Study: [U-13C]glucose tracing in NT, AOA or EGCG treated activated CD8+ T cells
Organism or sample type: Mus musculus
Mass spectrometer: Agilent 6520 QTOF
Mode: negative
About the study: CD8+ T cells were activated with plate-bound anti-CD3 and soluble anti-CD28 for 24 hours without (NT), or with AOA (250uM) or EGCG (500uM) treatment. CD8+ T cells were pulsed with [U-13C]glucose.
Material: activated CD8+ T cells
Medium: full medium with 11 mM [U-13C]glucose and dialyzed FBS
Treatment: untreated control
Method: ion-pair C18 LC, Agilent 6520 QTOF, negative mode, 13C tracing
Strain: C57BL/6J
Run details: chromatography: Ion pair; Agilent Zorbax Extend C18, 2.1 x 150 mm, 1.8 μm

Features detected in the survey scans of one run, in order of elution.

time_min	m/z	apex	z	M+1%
7.88	281.065	1.3e3	-	-
7.89	385.004	1.3e3	-	-
7.89	333.035	1.7e3	-	-
7.91	216.927	1.5e3	-	-
7.93	69.069	1.3e3	-	-
7.93	291.121	1.2e3	-	-
7.94	289.115	2.5e3	-	-
7.94	131.082	1.8e3	-	-
7.95	184.001	1.5e3	-	-
7.95	199.069	1.3e3	-	-
7.98	194.947	1.4e3	-	-
7.98	187.011	1.3e3	-	-
7.99	327.065	2.5e3	-	-
8.00	132.867	1.2e3	-	-
8.02	102.955	1.5e3	-	-
8.02	180.974	1.4e3	-	-
8.02	114.991	1.2e3	-	-
8.04	164.956	4.1e3	-	-
8.04	134.865	1.4e3	-	-
8.04	404.055	1.3e3	-	-
8.08	639.145	4.2e3	-	-
8.08	655.106	1.8e3	-	-
8.08	658.117	1.2e3	-	-
8.09	196.036	2.3e3	-	-
8.09	645.187	3.2e3	1	41
8.09	640.155	3.1e3	1	59
8.09	711.109	1.3e3	1	54
8.10	195.032	3.9e3	-	-
8.10	643.177	1.9e3	1	64
8.10	667.072	1.3e3	-	-
8.10	642.164	1.2e3	-	-
8.11	657.114	2.3e3	-	-
8.11	659.119	1.6e3	-	-
8.13	484.107	2.4e3	1	41
8.13	482.101	2.8e3	1	31
8.13	486.113	1.2e3	1	47
8.14	447.062	2.6e3	1	44
8.14	449.067	1.9e3	1	46
8.14	259.021	1.3e3	-	-
8.15	248.971	2.1e3	-	-
